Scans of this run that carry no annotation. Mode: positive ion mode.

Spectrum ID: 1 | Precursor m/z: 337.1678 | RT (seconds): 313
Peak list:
184.9904|12.99
189.0035|15.30
198.9992|12.17
203.0185|15.78
215.0237|10.36
225.0439|9.21
227.0374|16.77
239.0600|25.66
335.1516|11.51
337.1671|100.00

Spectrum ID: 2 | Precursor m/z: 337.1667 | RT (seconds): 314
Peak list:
153.0185|8.49
154.9606|8.89
170.9951|21.08
185.0108|14.86
189.0068|14.59
221.0836|10.08
225.0462|13.26
267.0857|11.67
333.1391|10.48
337.1658|100.00

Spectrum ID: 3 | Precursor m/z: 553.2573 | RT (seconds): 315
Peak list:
80.9482|5.96
273.0726|6.30
281.2956|7.32
285.0356|6.30
404.1728|6.48
513.2695|8.35
550.6246|9.03
551.4212|6.30
551.6313|21.29
553.2598|100.00

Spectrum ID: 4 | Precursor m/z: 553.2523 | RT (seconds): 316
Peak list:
162.9047|38.21
166.8868|24.21
218.9519|23.57
226.9551|22.93
240.1521|22.30
336.8105|22.30
471.3795|29.94
550.6257|100.00
551.3712|26.11
551.6501|53.53

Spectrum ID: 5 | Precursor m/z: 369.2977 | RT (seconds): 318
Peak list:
190.8973|11.89
284.8528|8.54
299.1102|6.71
324.3347|4.88
345.2451|6.40
346.1637|4.88
352.3723|8.84
367.3745|8.23
369.2972|100.00

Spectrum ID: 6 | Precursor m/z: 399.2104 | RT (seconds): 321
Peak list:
141.0919|9.73
160.9910|11.55
184.8917|15.81
313.7941|10.64
328.1105|8.51
333.8185|9.42
378.7608|10.33
381.3089|9.73
383.3465|8.21
399.2090|100.00

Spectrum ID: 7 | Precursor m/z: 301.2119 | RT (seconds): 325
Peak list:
95.0856|8.59
179.1381|5.67
189.1669|6.40
192.1816|4.93
240.2414|5.12
245.0771|8.41
250.9296|4.75
258.2483|28.88
276.2645|14.99
301.2146|100.00

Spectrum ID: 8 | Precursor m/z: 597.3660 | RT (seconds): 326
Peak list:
339.2922|10.94
373.1877|39.50
388.2001|12.72
391.1998|100.00
392.2019|29.25
393.1975|74.76
394.1985|28.12
595.3870|11.16
595.4648|18.30
597.3720|26.12

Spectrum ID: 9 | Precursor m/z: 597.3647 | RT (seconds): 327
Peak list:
244.0409|9.94
373.1948|11.56
389.1905|18.25
391.1993|100.00
392.2061|34.47
393.1963|25.56
577.4798|16.22
594.3832|10.14
595.5401|56.40
597.3682|22.31

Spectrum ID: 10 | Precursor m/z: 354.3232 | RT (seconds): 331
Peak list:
95.0174|24.61
99.0609|14.92
111.0684|12.83
113.0768|12.56
295.2787|31.42
313.2937|31.93
331.3043|100.00
332.3092|16.24
350.3224|15.71
354.3202|41.63

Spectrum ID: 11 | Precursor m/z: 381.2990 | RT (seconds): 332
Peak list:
99.1167|13.04
116.0713|8.78
127.1011|8.25
142.0148|7.71
215.0193|7.98
231.9693|12.23
275.0907|7.71
298.9156|8.51
338.3438|6.65
381.2968|100.00

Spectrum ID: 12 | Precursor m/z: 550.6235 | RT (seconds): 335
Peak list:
197.1983|5.66
205.1633|5.66
224.0952|5.96
298.3492|7.60
305.2480|10.13
341.2643|5.81
381.3020|7.30
390.3142|5.81
536.3568|6.11
550.6278|100.00

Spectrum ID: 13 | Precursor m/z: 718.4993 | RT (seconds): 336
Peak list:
184.0714|100.00
271.0954|13.00
292.2926|9.25
382.7516|14.16
482.9105|10.69
588.2116|9.54
675.2388|9.54
677.2748|13.00
679.2280|9.25
718.5007|72.56

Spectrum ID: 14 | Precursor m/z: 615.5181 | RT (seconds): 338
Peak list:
153.0876|24.13
281.2449|33.48
299.2557|31.04
300.2624|41.36
335.2200|26.10
337.2364|66.97
575.3236|24.63
577.3429|26.59
613.3853|32.02
613.4482|100.00

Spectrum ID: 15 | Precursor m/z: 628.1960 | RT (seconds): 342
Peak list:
223.0629|18.54
297.0811|24.48
299.0651|23.52
355.0700|90.43
356.0684|30.40
357.0596|18.74
371.1024|100.00
372.0956|39.01
373.1066|29.25
391.1994|32.13

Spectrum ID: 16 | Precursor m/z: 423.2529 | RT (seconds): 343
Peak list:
173.0114|25.83
199.0264|29.13
341.1972|48.85
342.2016|24.56
343.1948|31.13
359.2095|100.00
361.2014|33.94
377.2201|48.61
395.2287|33.67
397.2247|34.18

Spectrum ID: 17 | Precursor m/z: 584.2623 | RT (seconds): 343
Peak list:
286.1317|24.27
287.1357|3.86
297.1242|5.79
299.1394|100.00
300.1429|21.33
584.2634|38.48

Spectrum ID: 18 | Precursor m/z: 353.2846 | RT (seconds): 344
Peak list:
75.0238|5.45
117.0683|6.73
150.0634|6.00
210.0768|6.37
295.1084|8.73
313.2941|8.00
331.3020|28.00
351.2342|9.27
351.2696|15.09
353.2840|100.00

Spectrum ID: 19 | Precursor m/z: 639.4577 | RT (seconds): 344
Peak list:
353.2863|8.49
359.2191|5.54
361.2330|20.19
362.2348|4.34
622.4438|3.27
637.1528|3.66
637.3622|5.18
637.4000|3.56
637.4491|7.32
639.4577|100.00

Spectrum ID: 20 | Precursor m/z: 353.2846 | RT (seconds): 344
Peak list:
116.1066|5.85
145.1008|5.72
183.0615|5.05
200.0721|4.92
206.1025|5.45
228.0385|4.92
313.2918|6.52
331.3008|12.23
351.1826|8.64
353.2830|100.00

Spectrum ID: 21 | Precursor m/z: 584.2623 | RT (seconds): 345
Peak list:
286.1317|23.75
287.1354|4.34
297.1230|4.10
299.1391|100.00
300.1426|20.42
582.2485|3.09
584.2632|51.46

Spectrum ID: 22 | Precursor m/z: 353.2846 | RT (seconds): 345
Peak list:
99.0601|8.74
117.0741|5.83
147.0831|6.15
232.1031|5.50
286.1568|6.47
290.2894|5.18
296.2739|5.34
313.2883|7.93
351.2227|9.55
353.2797|100.00

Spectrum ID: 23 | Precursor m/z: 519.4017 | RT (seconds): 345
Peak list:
237.1435|5.04
239.1624|100.00
240.1673|10.29
303.2295|18.57
517.3815|11.30
519.4014|68.46

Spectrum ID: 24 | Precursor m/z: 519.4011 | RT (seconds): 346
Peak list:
190.9027|6.82
237.1445|5.18
239.1623|100.00
240.1665|17.99
303.2312|12.57
304.2333|5.18
377.2570|7.23
503.4143|7.15
517.3857|9.94
519.4069|78.91

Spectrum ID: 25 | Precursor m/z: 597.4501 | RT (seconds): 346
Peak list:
279.2305|23.19
393.3729|19.58
405.3663|30.81
435.3510|43.53
559.4714|100.00
577.4860|81.20
578.4834|24.72
595.4335|62.74
595.4819|22.62
597.4538|75.10

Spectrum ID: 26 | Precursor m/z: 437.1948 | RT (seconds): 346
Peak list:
95.0830|7.81
113.0952|9.07
191.0754|8.31
194.1860|8.56
305.2479|8.56
341.2067|7.31
367.1925|8.31
435.1893|8.81
435.3439|9.57
437.1950|100.00

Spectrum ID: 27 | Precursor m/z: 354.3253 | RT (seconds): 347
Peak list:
99.0632|18.05
115.9590|18.40
116.0807|13.38
230.1401|14.38
296.2862|16.05
313.2964|26.42
314.3065|16.39
315.2897|14.05
331.3044|100.00
331.9167|15.72

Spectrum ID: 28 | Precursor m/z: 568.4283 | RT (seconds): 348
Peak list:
119.0868|22.08
161.1354|22.08
191.1447|45.78
197.1356|27.27
338.2610|40.26
430.3291|23.05
476.3719|44.48
519.3143|23.05
566.4096|32.15
568.4235|100.00

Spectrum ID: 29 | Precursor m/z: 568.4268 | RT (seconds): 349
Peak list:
145.1008|13.07
185.1335|9.54
239.1812|10.11
338.2591|28.44
339.2662|10.21
430.3279|12.40
476.3614|22.71
477.3687|11.16
566.4139|13.45
568.4293|100.00

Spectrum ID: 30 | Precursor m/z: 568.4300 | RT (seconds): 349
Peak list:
157.1010|13.95
158.1086|16.81
185.1311|17.43
211.1405|11.33
270.2003|12.21
338.2626|27.91
430.3271|12.21
476.3633|21.92
477.3684|13.82
568.4299|100.00

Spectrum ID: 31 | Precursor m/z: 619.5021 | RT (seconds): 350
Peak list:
227.9285|5.00
309.9510|5.94
331.9534|5.70
335.2238|4.76
337.2303|9.84
339.2451|17.11
475.9926|6.17
540.0061|12.19
558.0121|5.70
617.4750|100.00

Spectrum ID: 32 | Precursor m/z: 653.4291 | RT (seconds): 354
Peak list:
373.1877|28.17
374.1868|14.55
375.1871|15.49
388.1991|9.86
389.1895|12.52
391.1971|100.00
392.1961|43.36
393.1958|35.06
651.4122|23.47
653.4263|39.60

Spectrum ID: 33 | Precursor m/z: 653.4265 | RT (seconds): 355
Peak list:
373.1849|38.23
374.1918|13.45
375.1855|20.54
389.1795|16.93
391.2018|100.00
392.2032|40.48
393.1940|38.48
394.2000|11.08
395.1921|11.46
651.4097|9.34

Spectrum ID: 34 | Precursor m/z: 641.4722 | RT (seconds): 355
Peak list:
166.0632|11.78
175.9991|12.35
259.0810|13.50
284.8214|13.79
361.2320|83.35
362.2397|20.69
363.2341|12.93
639.4069|16.09
639.4658|14.37
641.4691|100.00

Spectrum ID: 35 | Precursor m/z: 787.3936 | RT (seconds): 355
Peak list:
124.0899|5.02
184.0734|93.46
284.8103|3.88
339.2479|9.79
617.4724|9.95
618.4755|5.91
619.4915|100.00
620.4933|28.88
621.4933|7.85
622.4985|4.37

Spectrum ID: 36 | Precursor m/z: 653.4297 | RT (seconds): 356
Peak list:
285.0727|11.49
371.1634|29.93
373.1880|50.98
374.1888|11.98
389.1822|12.30
391.2029|100.00
392.2009|30.25
393.1964|46.44
394.1957|24.60
653.4264|59.57

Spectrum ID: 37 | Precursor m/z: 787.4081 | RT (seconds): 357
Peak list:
184.0735|100.00
185.0755|9.42
284.8171|3.89
339.2483|9.50
393.3605|3.28
617.4702|5.05
619.4902|49.17
620.4973|12.50
621.5063|7.86
784.6238|4.03

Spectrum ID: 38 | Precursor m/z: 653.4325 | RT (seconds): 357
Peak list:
80.9466|10.43
371.1726|9.05
373.1856|26.39
375.1843|24.23
389.1825|34.06
391.1986|100.00
392.1979|15.65
393.1987|47.71
395.1849|8.13
653.4275|26.54

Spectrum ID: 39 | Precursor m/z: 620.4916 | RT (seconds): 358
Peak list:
309.9478|5.71
337.2380|11.33
339.2512|74.31
340.2573|9.80
341.2611|8.12
477.9999|6.19
540.0065|10.53
617.4750|24.58
618.4744|11.81
620.4930|100.00

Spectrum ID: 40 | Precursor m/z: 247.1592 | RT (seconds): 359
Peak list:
80.9478|5.01
118.9674|4.03
124.0867|100.00
125.0919|7.27
126.0298|3.44
148.0872|7.86
163.9669|3.24
165.1125|17.48
189.1170|5.40
206.1395|11.88

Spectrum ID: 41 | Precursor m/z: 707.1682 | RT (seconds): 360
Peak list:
122.0299|9.87
184.0701|12.90
371.1627|11.00
446.1186|10.44
553.3735|7.97
602.1844|8.16
664.5383|11.19
669.9833|7.97
679.2346|8.54
707.1695|100.00

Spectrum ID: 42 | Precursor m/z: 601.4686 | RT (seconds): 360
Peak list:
97.1018|10.51
137.0990|12.67
235.2018|12.13
284.8134|25.61
432.8518|10.51
562.5114|10.78
581.5019|26.42
598.4481|20.75
599.4600|100.00
601.4714|76.03

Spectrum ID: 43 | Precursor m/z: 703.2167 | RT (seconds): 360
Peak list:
223.0656|68.60
341.0280|56.40
341.1634|32.06
355.0749|69.24
356.0687|34.62
359.0266|39.75
371.1035|100.00
429.0991|41.67
430.0917|46.14
445.1194|35.89

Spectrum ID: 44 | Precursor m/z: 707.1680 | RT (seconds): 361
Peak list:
312.8594|2.46
324.9936|3.40
356.0680|3.64
357.0694|3.23
361.0356|3.70
371.1040|3.23
372.1581|2.58
373.1011|11.33
381.2001|2.46
707.1687|100.00

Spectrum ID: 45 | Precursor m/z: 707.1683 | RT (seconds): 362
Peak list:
223.0486|3.45
298.0907|3.87
371.1034|9.01
371.1690|3.94
372.1030|5.07
373.1003|3.66
430.1040|3.52
447.1397|4.29
448.1201|3.59
707.1710|100.00

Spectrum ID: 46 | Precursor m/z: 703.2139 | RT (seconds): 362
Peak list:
223.0668|50.00
224.0648|45.83
341.0211|33.01
355.0710|100.00
371.1057|73.10
372.1105|26.61
429.0915|51.90
430.1009|23.40
445.1186|22.75
446.1216|35.25

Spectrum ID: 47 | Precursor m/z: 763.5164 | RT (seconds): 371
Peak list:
101.0710|100.00
184.0733|14.33
190.9093|11.75
197.2407|11.75
284.8136|10.89
285.0309|10.89
306.2811|13.46
491.9747|11.46
697.7618|12.32
760.6298|14.61

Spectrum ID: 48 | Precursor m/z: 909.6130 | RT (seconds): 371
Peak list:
124.0878|14.79
216.9240|8.67
247.1648|100.00
248.1747|14.79
451.3643|8.67
594.1714|8.67
628.5103|9.44
686.4321|14.03
821.9526|9.44
865.3018|17.60

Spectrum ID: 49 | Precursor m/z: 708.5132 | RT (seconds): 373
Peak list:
439.2017|11.44
495.2573|22.41
551.3300|45.78
552.3383|19.87
607.3958|62.30
608.3946|27.34
663.4509|100.00
664.4584|64.84
665.4697|10.97
708.5114|43.87

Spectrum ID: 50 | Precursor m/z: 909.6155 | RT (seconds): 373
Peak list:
124.0884|30.52
186.0575|6.07
246.8377|6.07
247.1674|100.00
248.1710|22.22
344.7639|7.56
685.4281|11.26
686.4542|7.41
821.4365|6.37
865.3010|7.26

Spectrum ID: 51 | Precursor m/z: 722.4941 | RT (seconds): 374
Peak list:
495.2649|3.14
551.3267|4.52
607.3987|3.04
663.4534|10.80
664.4565|4.19
685.4350|100.00
686.4384|32.08

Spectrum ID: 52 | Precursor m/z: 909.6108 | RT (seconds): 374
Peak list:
247.1356|7.67
247.1674|100.00
248.1730|14.39
404.8343|6.57
419.7591|7.04
524.0182|6.41
540.9586|6.41
685.4364|16.11
686.4491|10.17
743.3953|7.82

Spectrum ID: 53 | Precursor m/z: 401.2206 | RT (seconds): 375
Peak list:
184.0809|17.36
278.0766|16.72
352.6768|100.00
353.6780|21.55
354.6845|14.15
360.6925|12.87
362.0780|11.90
380.3322|11.25
399.2087|25.73
399.3101|32.79

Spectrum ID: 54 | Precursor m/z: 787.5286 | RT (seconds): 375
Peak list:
124.0863|37.48
125.0867|9.17
184.0737|100.00
185.0725|12.29
284.8175|10.11
608.3941|10.73
618.9353|9.02
663.4434|8.09
664.4426|16.33
664.4940|12.29

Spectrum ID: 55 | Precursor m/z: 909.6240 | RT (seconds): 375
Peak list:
124.0881|42.26
206.1409|7.52
243.1224|8.18
247.1675|100.00
381.3023|7.75
570.9688|7.75
627.2141|12.83
686.4368|13.72
697.6384|7.75
743.3900|9.29

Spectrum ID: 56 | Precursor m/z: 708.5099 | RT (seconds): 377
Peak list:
495.2593|11.43
496.2565|10.64
551.3298|22.51
552.3242|19.73
607.3929|42.14
608.3897|25.05
663.4531|100.00
664.4618|36.57
665.4693|7.59
708.5138|38.21

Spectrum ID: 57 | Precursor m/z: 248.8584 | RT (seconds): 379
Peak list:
80.9476|12.62
124.0881|100.00
125.0921|18.20
126.0458|7.28
148.0867|8.98
206.1392|4.13
247.1695|34.23

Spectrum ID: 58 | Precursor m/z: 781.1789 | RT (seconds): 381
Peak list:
184.0757|100.00
223.0614|56.24
319.1870|43.73
352.8021|83.01
356.0743|48.20
373.1033|50.00
503.1069|42.86
567.4221|41.95
617.4750|43.73
778.8489|42.86

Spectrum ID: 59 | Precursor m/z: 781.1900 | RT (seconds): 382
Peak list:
184.0781|6.27
223.0621|8.61
282.0512|3.82
359.0405|3.48
360.0224|4.90
371.1055|10.60
372.1088|9.86
446.1214|3.53
447.1173|6.44
781.1880|100.00

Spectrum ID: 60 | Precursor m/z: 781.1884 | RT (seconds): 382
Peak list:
149.0476|4.41
184.0759|6.09
284.8154|3.92
299.0643|3.86
355.0766|7.48
357.0680|7.84
371.1031|5.73
372.1006|6.94
445.1176|4.10
781.1860|100.00

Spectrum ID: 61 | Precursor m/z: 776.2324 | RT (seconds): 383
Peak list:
184.0786|41.70
223.0657|40.70
266.9962|33.15
281.0509|68.36
299.0591|39.70
355.0651|60.79
359.0286|72.85
371.1013|100.00
373.1014|48.24
429.0987|42.21

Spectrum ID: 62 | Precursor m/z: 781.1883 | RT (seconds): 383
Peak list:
184.0729|9.23
223.0627|12.50
284.8172|12.93
317.2483|6.11
342.7700|7.95
359.0222|6.39
359.0499|7.10
371.1094|6.11
597.3610|6.11
781.1879|100.00

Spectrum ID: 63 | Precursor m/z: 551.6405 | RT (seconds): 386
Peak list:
80.9470|100.00
133.9731|27.04
158.9658|33.33
270.2429|32.45
312.9958|30.63
334.8564|31.54
342.7872|34.25
474.7866|28.83
493.0404|34.25
549.3422|35.16

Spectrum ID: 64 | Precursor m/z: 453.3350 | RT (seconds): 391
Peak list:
80.9488|15.61
90.9764|7.12
136.0488|8.70
163.0240|5.93
187.0366|100.00
220.9813|7.12
245.0764|6.52
285.8004|7.12
417.3212|6.32
417.3719|6.72

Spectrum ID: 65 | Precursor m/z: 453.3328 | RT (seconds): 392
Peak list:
137.0531|15.20
187.0374|100.00
188.0386|15.81
205.0462|20.67
215.7878|21.28
289.7993|11.55
317.2038|12.16
381.7976|10.03
451.3103|13.38
453.3357|91.16

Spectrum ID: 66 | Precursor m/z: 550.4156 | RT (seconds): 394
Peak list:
117.0682|57.89
147.0091|72.18
159.1162|39.86
183.1186|42.11
221.1286|39.86
246.1373|41.34
330.8419|41.34
460.3662|37.60
480.9464|38.35
550.4150|100.00

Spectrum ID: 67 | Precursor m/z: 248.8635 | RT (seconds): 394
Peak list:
80.9475|16.28
82.9487|9.74
107.0607|6.90
124.0876|100.00
125.0895|35.40
161.0058|5.13
189.1085|5.13
206.1377|6.55
213.0096|8.50
247.1728|7.61

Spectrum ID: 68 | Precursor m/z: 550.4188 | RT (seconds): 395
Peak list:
145.1074|14.42
156.0962|17.17
175.1505|28.22
197.1376|24.23
223.1457|18.10
235.1353|18.10
265.2073|22.70
458.3479|36.51
522.2896|17.17
550.4170|100.00

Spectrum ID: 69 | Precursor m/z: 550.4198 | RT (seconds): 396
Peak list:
119.0843|38.02
131.0851|38.61
145.1011|39.19
157.1007|32.18
172.8245|37.43
173.1304|48.56
218.1698|31.00
458.3489|62.00
465.8298|40.37
550.4243|100.00

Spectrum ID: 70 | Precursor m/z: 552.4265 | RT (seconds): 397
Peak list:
145.1018|4.85
150.9321|8.76
174.1374|4.93
258.1371|4.08
299.3549|6.46
428.3105|4.00
458.3569|3.83
550.4326|6.63
550.6323|100.00
552.4258|4.76

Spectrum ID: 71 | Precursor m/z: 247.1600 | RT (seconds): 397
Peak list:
80.9480|19.84
116.9729|3.90
124.0863|100.00
125.0924|8.15
148.0877|5.67
166.1137|7.32
189.1229|6.96
205.2251|4.13
206.1421|10.03
211.0553|4.01

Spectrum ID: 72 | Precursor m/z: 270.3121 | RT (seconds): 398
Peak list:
184.1116|79.98
189.1134|85.68
213.9430|62.86
247.9654|74.27
254.2491|100.00

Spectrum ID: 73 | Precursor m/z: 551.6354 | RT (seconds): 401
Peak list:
81.0683|7.47
95.0778|9.43
121.0997|12.10
145.0896|8.00
185.1290|6.58
242.8465|7.83
268.2664|6.58
288.8229|6.76
385.2118|6.76
551.6361|100.00

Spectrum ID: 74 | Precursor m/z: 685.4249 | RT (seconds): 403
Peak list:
241.0842|76.45
306.9727|70.59
391.8175|92.17
444.8402|80.39
517.0757|74.48
521.0123|72.56
557.4714|70.59
625.4294|68.62
682.2125|70.59
683.4474|100.00

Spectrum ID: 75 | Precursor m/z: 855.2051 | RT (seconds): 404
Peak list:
227.9103|13.16
285.9607|14.62
355.0595|19.59
356.0902|12.28
371.1001|18.71
372.0916|22.22
445.1262|18.71
447.1148|22.22
697.9541|14.04
855.1939|100.00

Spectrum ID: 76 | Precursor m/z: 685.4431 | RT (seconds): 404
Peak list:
115.1084|4.79
190.9035|8.48
206.8919|5.75
250.9123|4.93
272.9739|5.20
317.9936|7.25
333.8051|5.88
499.8376|5.33
637.4806|5.33
685.4341|100.00

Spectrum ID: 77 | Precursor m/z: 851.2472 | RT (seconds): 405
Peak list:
341.0157|40.09
355.0689|73.93
356.0653|52.20
358.0699|26.56
359.0352|29.96
371.1006|100.00
373.1087|22.22
429.0888|21.25
445.1212|43.48
837.5056|23.67

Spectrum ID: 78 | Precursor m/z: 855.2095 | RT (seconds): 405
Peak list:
190.9048|6.36
224.0630|9.60
355.0759|9.82
356.0668|19.20
371.1014|11.61
372.1021|9.60
373.0965|19.42
771.9492|6.81
817.1888|6.36
855.2098|100.00

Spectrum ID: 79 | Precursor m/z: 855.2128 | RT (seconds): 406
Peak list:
223.0663|6.32
349.1995|6.45
355.0701|19.47
356.0680|11.07
357.0674|12.65
371.0984|16.42
373.1025|9.74
445.1175|6.20
447.1208|5.96
855.2047|100.00

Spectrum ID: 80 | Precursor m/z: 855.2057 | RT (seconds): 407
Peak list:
112.9708|6.45
299.0656|10.06
343.0074|8.33
355.0681|30.81
358.0582|9.44
373.0939|13.68
445.1229|11.16
470.9926|6.76
694.7079|6.60
855.2077|100.00

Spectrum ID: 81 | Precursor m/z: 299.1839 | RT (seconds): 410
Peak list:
90.9761|20.70
184.8852|6.45
190.9976|6.45
191.9978|7.26
215.8843|5.65
250.1572|6.99
253.1364|7.53
253.1798|13.98
255.1609|7.79
299.1824|100.00

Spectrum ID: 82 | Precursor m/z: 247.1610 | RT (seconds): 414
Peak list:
83.0626|4.93
90.9746|4.93
124.0867|100.00
125.0892|19.27
128.9604|4.70
137.1330|4.93
140.9671|5.64
148.0903|4.93
189.1157|12.34
228.1373|4.70

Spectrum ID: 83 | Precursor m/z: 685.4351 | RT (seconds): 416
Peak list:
80.0437|4.47
203.0286|4.71
227.9949|5.80
306.8210|4.60
388.0539|5.08
417.2204|4.60
570.8894|4.71
647.3943|4.71
683.4329|5.80
685.4373|100.00

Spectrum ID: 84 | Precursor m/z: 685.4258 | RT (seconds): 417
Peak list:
228.9767|89.36
280.8114|85.09
280.9390|83.00
292.8465|95.73
342.8729|95.73
343.9722|95.73
404.8468|87.23
408.1917|91.50
591.5670|100.00
683.4771|87.23

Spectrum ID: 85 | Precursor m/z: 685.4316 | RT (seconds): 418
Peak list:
158.9698|6.79
248.8903|5.78
371.0074|5.20
391.1396|5.64
446.7997|5.49
497.9887|5.78
515.9376|5.92
548.7458|7.08
683.5342|6.65
685.4343|100.00

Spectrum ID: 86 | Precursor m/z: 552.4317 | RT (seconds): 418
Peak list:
109.1009|4.74
119.0875|4.74
183.1130|3.79
186.1395|7.58
216.9281|5.47
235.1465|4.63
279.2175|4.00
298.3488|5.47
445.7522|4.21
550.6297|100.00

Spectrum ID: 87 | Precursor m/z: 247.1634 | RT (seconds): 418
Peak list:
80.9474|15.52
107.0586|4.17
124.0867|100.00
125.0893|13.50
148.0865|12.35
163.9637|5.46
165.1121|13.65
189.1151|15.94
206.1405|14.94
235.8988|5.17

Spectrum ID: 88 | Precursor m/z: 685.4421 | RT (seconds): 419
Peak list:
142.9379|8.42
206.8702|8.65
216.9256|21.73
235.1460|7.98
337.2360|8.42
353.8007|8.20
403.1617|8.20
451.3676|11.98
519.7773|8.42
685.4330|100.00

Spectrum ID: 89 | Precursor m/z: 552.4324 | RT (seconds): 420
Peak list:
90.9782|5.10
197.1325|5.52
216.9208|3.45
298.3474|8.76
310.2270|3.72
460.3690|12.89
461.3755|5.31
550.6323|100.00
552.4253|4.14

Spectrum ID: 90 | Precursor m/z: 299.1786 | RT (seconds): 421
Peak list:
90.9762|9.56
146.9737|7.54
184.8840|18.55
231.1004|7.24
240.8992|6.09
242.9370|7.24
253.1793|9.86
255.1297|8.12
257.1125|6.67
299.1815|100.00

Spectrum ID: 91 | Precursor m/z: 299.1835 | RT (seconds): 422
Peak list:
80.9470|12.89
162.9109|6.88
176.9791|6.59
184.8951|20.92
190.9667|7.74
250.9888|9.45
258.1463|10.31
271.0898|8.88
282.2799|8.31
299.1842|100.00

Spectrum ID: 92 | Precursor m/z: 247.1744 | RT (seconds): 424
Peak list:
124.0869|100.00
125.0918|13.75
148.0874|4.56
206.1423|8.38

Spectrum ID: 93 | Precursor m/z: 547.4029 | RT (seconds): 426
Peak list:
159.0083|50.00
175.0358|39.58
184.9971|52.10
193.0131|92.72
216.9223|44.80
287.1494|38.55
305.1352|100.00
342.7698|36.45
376.7177|39.58
442.9434|47.92

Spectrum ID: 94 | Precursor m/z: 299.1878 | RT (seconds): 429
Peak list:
157.8726|5.34
211.1256|7.26
242.2202|5.98
253.1781|20.94
255.0257|3.63
297.2610|11.96
299.1846|100.00

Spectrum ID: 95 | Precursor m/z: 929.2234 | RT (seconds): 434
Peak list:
207.9561|11.89
250.9710|10.81
350.8306|11.08
355.0664|14.05
360.0308|11.35
400.8009|10.54
430.1038|11.08
766.9214|11.08
794.7938|10.81
929.2269|100.00

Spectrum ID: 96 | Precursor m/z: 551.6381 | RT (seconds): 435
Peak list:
92.9791|67.93
155.1068|86.81
216.9235|100.00
218.9215|77.33
297.8130|69.79
298.3460|96.21
306.9303|90.52
344.7736|81.12
460.7577|100.00
507.1419|73.58

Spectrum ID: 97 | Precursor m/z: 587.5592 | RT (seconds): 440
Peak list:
158.9648|18.72
216.9261|25.40
218.9136|11.76
286.8270|9.63
296.8696|10.16
398.8401|11.23
431.1357|12.56
519.0193|9.63
585.3752|11.50
585.4501|100.00

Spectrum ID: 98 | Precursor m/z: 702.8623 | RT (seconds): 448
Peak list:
156.9928|10.76
158.9632|56.98
226.8784|8.80
226.9508|100.00
227.9557|20.29
362.9257|24.69
383.2604|10.27
430.9156|92.19
498.8925|20.53
701.2319|9.53

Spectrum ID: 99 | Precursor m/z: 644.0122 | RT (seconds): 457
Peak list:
200.8250|8.85
220.9903|10.33
365.7750|8.85
442.6799|8.56
499.7484|12.98
533.6971|8.56
553.1935|10.03
572.6495|10.62
590.6581|13.57
644.0148|100.00

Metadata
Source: Homo sapiens
MS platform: maXis
Preparation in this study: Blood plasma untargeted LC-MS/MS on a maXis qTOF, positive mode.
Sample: time: 300 min after dosing; material: blood plasma; treatment: probe drugs (omeprazole, dextromethorphan, caffeine, midazolam); clinical group: before antibiotics
Title: INN - Drug Metabolism Blood
